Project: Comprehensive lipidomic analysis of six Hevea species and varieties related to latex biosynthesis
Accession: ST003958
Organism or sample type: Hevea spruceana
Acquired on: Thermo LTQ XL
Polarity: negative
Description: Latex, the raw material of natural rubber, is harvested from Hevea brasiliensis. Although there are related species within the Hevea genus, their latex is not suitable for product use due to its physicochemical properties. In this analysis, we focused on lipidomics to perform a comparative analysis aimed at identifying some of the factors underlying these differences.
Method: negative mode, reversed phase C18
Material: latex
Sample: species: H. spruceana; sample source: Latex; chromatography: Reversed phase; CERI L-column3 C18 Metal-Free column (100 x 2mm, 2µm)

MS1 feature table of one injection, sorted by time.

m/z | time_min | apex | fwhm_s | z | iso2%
543.1 | 33.84 | 7.6e3 | 36 | - | -
1146.0 | 33.84 | 2.4e3 | 26 | - | -
242.9 | 33.88 | 1.8e3 | 14 | - | -
387.0 | 33.90 | 1.9e3 | 7 | - | -
233.2 | 33.92 | 5.6e3 | 15 | - | -
214.8 | 34.05 | 1.4e3 | 7 | - | -
1262.7 | 34.08 | 2.6e3 | 11 | - | -
233.2 | 34.10 | 5.1e3 | 4 | - | -
1122.3 | 34.15 | 3.2e3 | 80 | - | -
233.1 | 34.21 | 5.1e3 | 5 | - | -
544.1 | 34.30 | 1.9e3 | 12 | - | -
1262.7 | 34.30 | 1.9e3 | 6 | - | -
880.4 | 34.34 | 1.6e3 | 5 | - | -
210.9 | 34.36 | 2.3e3 | 7 | - | -
250.2 | 34.41 | 2.7e3 | 7 | - | -
304.9 | 34.44 | 4.4e3 | 14 | - | -
543.1 | 34.46 | 7.1e3 | 26 | - | -
260.9 | 34.58 | 1.7e3 | 10 | - | -
304.9 | 34.59 | 3.4e3 | 9 | - | -
1122.3 | 34.60 | 2.6e3 | 16 | - | -
641.1 | 34.71 | 1.0e4 | 22 | - | -
544.1 | 34.71 | 2.2e3 | 13 | - | -
880.4 | 34.72 | 2.1e3 | 8 | - | -
210.9 | 34.75 | 1.9e3 | 7 | - | -
